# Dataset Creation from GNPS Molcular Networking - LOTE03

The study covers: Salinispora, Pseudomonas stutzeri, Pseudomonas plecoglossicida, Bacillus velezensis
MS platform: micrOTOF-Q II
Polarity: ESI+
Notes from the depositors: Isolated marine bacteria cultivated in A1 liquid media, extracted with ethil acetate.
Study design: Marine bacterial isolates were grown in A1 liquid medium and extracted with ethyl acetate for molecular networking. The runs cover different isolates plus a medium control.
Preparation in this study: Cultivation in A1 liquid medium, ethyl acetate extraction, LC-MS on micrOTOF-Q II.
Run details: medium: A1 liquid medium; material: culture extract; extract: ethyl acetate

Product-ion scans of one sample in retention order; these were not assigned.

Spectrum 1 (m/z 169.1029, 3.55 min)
96.074:100 98.055:92 104.048:24 107.062:23 110.023:26 112.043:16 113.105:15 126.065:12 149.042:13 152.080:14

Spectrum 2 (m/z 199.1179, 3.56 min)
97.080:20 98.050:51 99.085:25 107.040:16 108.071:31 114.049:22 119.052:16 125.067:100 128.115:21 153.098:87

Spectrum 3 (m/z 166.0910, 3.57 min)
96.075:7 104.043:100 105.027:30 106.079:13 107.047:10 108.040:11 109.044:18 110.027:52 121.073:12 133.046:22

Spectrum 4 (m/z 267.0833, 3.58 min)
106.059:42 107.040:100 109.063:28 113.032:60 114.111:30 120.039:53 122.077:33 135.054:34 137.090:31 265.097:30

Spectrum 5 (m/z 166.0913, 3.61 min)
103.048:19 104.047:100 105.043:30 106.057:18 108.038:15 110.042:22 117.055:12 133.050:38 146.059:10 148.074:25

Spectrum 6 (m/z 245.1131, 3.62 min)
97.071:2 98.054:15 110.023:9 117.049:3 125.069:100 126.072:7 127.047:27 153.105:2 181.102:28 182.099:4

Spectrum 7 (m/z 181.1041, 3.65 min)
93.052:27 94.061:40 96.065:26 107.068:38 108.061:92 117.048:26 119.058:49 125.069:100 126.064:30 164.122:32

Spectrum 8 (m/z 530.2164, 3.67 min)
114.055:18 282.101:21 283.052:100 284.064:33 285.056:42 286.127:89 287.128:17 288.125:25 289.125:20 307.071:18

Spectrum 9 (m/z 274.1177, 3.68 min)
94.025:10 104.031:9 113.027:20 123.070:24 124.078:8 125.061:9 130.029:49 256.102:23 272.143:9 274.116:100

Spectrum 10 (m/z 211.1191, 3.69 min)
96.042:6 98.058:100 99.060:8 100.065:11 113.036:7 114.052:35 115.063:10 123.075:7 131.064:7 211.121:6

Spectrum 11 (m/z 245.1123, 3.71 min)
97.070:2 98.053:13 110.022:8 125.069:100 126.070:6 127.047:25 153.107:3 181.102:33 182.100:5

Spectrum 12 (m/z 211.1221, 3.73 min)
94.060:11 95.041:9 98.055:100 105.033:13 112.017:8 112.086:9 114.059:33 115.057:22 134.073:9 138.119:9
